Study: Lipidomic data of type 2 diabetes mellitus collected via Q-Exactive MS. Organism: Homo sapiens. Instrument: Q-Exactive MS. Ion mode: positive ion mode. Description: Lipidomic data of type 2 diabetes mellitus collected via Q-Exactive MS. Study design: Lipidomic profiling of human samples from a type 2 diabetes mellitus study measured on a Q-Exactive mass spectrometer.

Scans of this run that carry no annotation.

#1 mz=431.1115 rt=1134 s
237.0826 [65] | 195.0359 [100] | 134.9782 [5] | 116.9681 [87]

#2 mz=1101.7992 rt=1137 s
908.7727 [24] | 907.7705 [100] | 217.0178 [33] | 100.8652 [5]

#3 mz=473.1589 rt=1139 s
237.0826 [86] | 195.0359 [100] | 134.9783 [6] | 116.9681 [86]

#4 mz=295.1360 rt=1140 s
277.2168 [4] | 237.0824 [62] | 195.0359 [100] | 116.9682 [77] | 90.9771 [10] | 81.0704 [5] | 67.0549 [4]

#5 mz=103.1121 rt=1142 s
74.0970 [22] | 72.0815 [5] | 61.0292 [100] | 60.0532 [15] | 60.0452 [25] | 59.0498 [12] | 58.0659 [11] | 53.0030 [30]

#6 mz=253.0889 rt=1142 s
211.0307 [5] | 195.0360 [42] | 168.9838 [47] | 132.9630 [15] | 126.9370 [10] | 116.9682 [53] | 108.9268 [60] | 59.0612 [100]

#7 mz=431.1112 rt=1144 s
237.0827 [73] | 195.0360 [100] | 134.9784 [5] | 116.9681 [87]

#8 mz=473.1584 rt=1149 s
238.0862 [4] | 237.0826 [83] | 195.0359 [100] | 134.9783 [6] | 116.9681 [92]

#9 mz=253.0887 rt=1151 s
211.0305 [8] | 195.0359 [33] | 168.9838 [78] | 150.9731 [5] | 150.9553 [4] | 132.9628 [22] | 126.9370 [15] | 116.9681 [44] | 108.9268 [100] | 59.0611 [83]

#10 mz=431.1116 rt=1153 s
237.0826 [78] | 195.0360 [100] | 134.9784 [6] | 116.9681 [93]

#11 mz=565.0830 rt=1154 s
372.0576 [4] | 371.0538 [71] | 329.0067 [9] | 310.9966 [6] | 268.9494 [6] | 195.0359 [100] | 118.9836 [4] | 116.9681 [63]

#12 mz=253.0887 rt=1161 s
211.0309 [9] | 195.0359 [36] | 168.9838 [75] | 150.9732 [4] | 150.9557 [4] | 132.9629 [21] | 126.9371 [17] | 116.9681 [46] | 108.9268 [100] | 59.0612 [82]

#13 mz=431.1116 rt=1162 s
237.0826 [65] | 195.0360 [100] | 134.9785 [7] | 116.9681 [99]

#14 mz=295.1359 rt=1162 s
277.2158 [10] | 237.0826 [60] | 195.0360 [100] | 116.9681 [71] | 90.9770 [6]

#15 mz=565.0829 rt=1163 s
371.0537 [65] | 329.0068 [10] | 310.9964 [6] | 268.9491 [7] | 195.0359 [100] | 116.9681 [61]

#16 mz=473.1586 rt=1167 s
237.0826 [75] | 195.0359 [100] | 134.9785 [6] | 116.9681 [87]

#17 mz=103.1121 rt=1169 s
74.0971 [35] | 72.0815 [4] | 61.0292 [100] | 60.0533 [21] | 60.0451 [27] | 59.0499 [21] | 58.0659 [16] | 53.0030 [35]

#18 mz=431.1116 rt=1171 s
237.0827 [75] | 195.0360 [100] | 134.9785 [6] | 116.9681 [87]

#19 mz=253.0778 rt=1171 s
211.0309 [10] | 195.0359 [30] | 168.9838 [74] | 150.9731 [5] | 150.9555 [5] | 132.9629 [24] | 126.9371 [18] | 116.9681 [38] | 108.9268 [100] | 59.0612 [68]

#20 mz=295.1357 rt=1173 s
277.2160 [7] | 237.0826 [64] | 195.0361 [100] | 116.9682 [80] | 90.9771 [7] | 59.0611 [7]

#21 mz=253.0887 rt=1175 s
211.0310 [8] | 195.0360 [34] | 168.9838 [77] | 150.9733 [5] | 132.9629 [22] | 126.9371 [18] | 116.9682 [36] | 108.9268 [100] | 59.0612 [66]

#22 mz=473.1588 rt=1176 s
237.0826 [87] | 195.0359 [100] | 134.9784 [6] | 116.9681 [81]

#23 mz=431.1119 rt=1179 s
237.0826 [80] | 195.0360 [100] | 134.9785 [6] | 116.9681 [80]

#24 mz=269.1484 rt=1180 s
269.1483 [42] | 251.2002 [5] | 242.1371 [94] | 215.1468 [5] | 215.1265 [100] | 209.0213 [21] | 188.1159 [14] | 187.0957 [6] | 166.1224 [5] | 160.0841 [21] | 149.0234 [5] | 142.9316 [6] | 116.9681 [14] | 111.0918 [11] | 97.0767 [4] | 92.0210 [11] | 59.0611 [6] | 56.0503 [38]

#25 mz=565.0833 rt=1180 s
371.0539 [58] | 329.0069 [8] | 310.9964 [6] | 268.9496 [6] | 195.0360 [100] | 116.9681 [58]

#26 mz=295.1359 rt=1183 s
277.2161 [6] | 237.0825 [64] | 195.0359 [100] | 134.9784 [6] | 116.9681 [66] | 59.0613 [8]

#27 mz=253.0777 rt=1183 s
211.0308 [10] | 195.0360 [29] | 168.9838 [77] | 132.9629 [20] | 126.9370 [17] | 116.9681 [37] | 108.9268 [100] | 59.0611 [68]

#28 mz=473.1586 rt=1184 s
237.0826 [85] | 195.0359 [100] | 134.9783 [7] | 116.9682 [86]

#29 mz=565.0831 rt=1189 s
371.0539 [60] | 329.0065 [9] | 310.9963 [6] | 268.9492 [6] | 195.0359 [100] | 116.9681 [58]

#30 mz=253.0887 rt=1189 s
211.0310 [10] | 195.0359 [27] | 168.9838 [81] | 150.9732 [5] | 132.9628 [25] | 126.9371 [17] | 116.9681 [36] | 108.9268 [100] | 59.0611 [60]

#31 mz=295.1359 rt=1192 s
277.2166 [6] | 237.0826 [60] | 195.0360 [100] | 134.9785 [6] | 116.9681 [81] | 59.0611 [7]

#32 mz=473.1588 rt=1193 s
237.0825 [96] | 195.0359 [100] | 134.9784 [6] | 116.9681 [88]

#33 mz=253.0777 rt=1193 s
211.0307 [10] | 195.0359 [25] | 168.9838 [78] | 150.9732 [4] | 132.9629 [23] | 126.9371 [18] | 116.9681 [31] | 108.9268 [100] | 90.9164 [4] | 59.0612 [55]

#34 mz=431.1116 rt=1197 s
237.0826 [63] | 195.0359 [100] | 134.9784 [4] | 116.9681 [73]

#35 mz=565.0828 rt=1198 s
371.0538 [71] | 329.0069 [9] | 310.9964 [6] | 268.9492 [7] | 195.0359 [100] | 116.9681 [59]

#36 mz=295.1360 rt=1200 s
277.2155 [5] | 237.0826 [60] | 195.0359 [100] | 116.9681 [72] | 92.0192 [6] | 59.0612 [9]

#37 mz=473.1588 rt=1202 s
237.0826 [73] | 195.0359 [100] | 134.9784 [6] | 116.9681 [97]

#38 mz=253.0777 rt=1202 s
211.0308 [9] | 195.0360 [23] | 168.9837 [82] | 150.9734 [5] | 132.9628 [23] | 126.9370 [17] | 116.9681 [30] | 108.9268 [100] | 59.0611 [49]

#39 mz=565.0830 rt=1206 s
371.0538 [63] | 329.0069 [10] | 310.9962 [7] | 268.9495 [7] | 195.0359 [100] | 116.9681 [57]

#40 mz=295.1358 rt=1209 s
277.2162 [6] | 237.0826 [76] | 195.0359 [100] | 116.9681 [79] | 90.9770 [6] | 59.0611 [7]

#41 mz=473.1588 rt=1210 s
237.0826 [73] | 195.0359 [100] | 134.9784 [7] | 116.9681 [93]

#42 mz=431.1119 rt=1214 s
237.0827 [68] | 195.0360 [100] | 134.9786 [5] | 116.9681 [80]

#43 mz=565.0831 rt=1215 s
371.0539 [57] | 329.0071 [10] | 310.9964 [6] | 268.9493 [7] | 195.0359 [100] | 116.9681 [62]

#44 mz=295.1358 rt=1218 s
237.0827 [64] | 195.0360 [100] | 116.9682 [76] | 90.9771 [4] | 59.0611 [6]

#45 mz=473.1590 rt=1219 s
237.0827 [100] | 195.0360 [99] | 134.9783 [6] | 116.9682 [94]

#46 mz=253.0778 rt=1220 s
211.0306 [9] | 195.0360 [18] | 168.9838 [81] | 150.9735 [5] | 132.9629 [23] | 126.9370 [16] | 116.9681 [29] | 108.9268 [100] | 59.0612 [40]

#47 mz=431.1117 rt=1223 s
237.0826 [69] | 195.0360 [100] | 134.9784 [6] | 116.9681 [93]

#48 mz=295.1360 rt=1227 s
277.2154 [5] | 237.0826 [55] | 195.0359 [100] | 134.9786 [5] | 116.9681 [68] | 90.9770 [5] | 59.0611 [6]

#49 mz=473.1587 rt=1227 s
237.0827 [66] | 195.0360 [100] | 134.9784 [6] | 116.9681 [83]

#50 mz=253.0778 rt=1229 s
211.0307 [10] | 195.0359 [18] | 168.9838 [79] | 150.9731 [5] | 132.9629 [20] | 126.9371 [18] | 116.9681 [26] | 108.9268 [100] | 90.9164 [4] | 59.0612 [38]

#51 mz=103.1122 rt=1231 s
92.0219 [5] | 74.0971 [67] | 72.0815 [7] | 61.0292 [100] | 60.0532 [17] | 60.0452 [27] | 59.0501 [10] | 58.0659 [24] | 53.0030 [29]
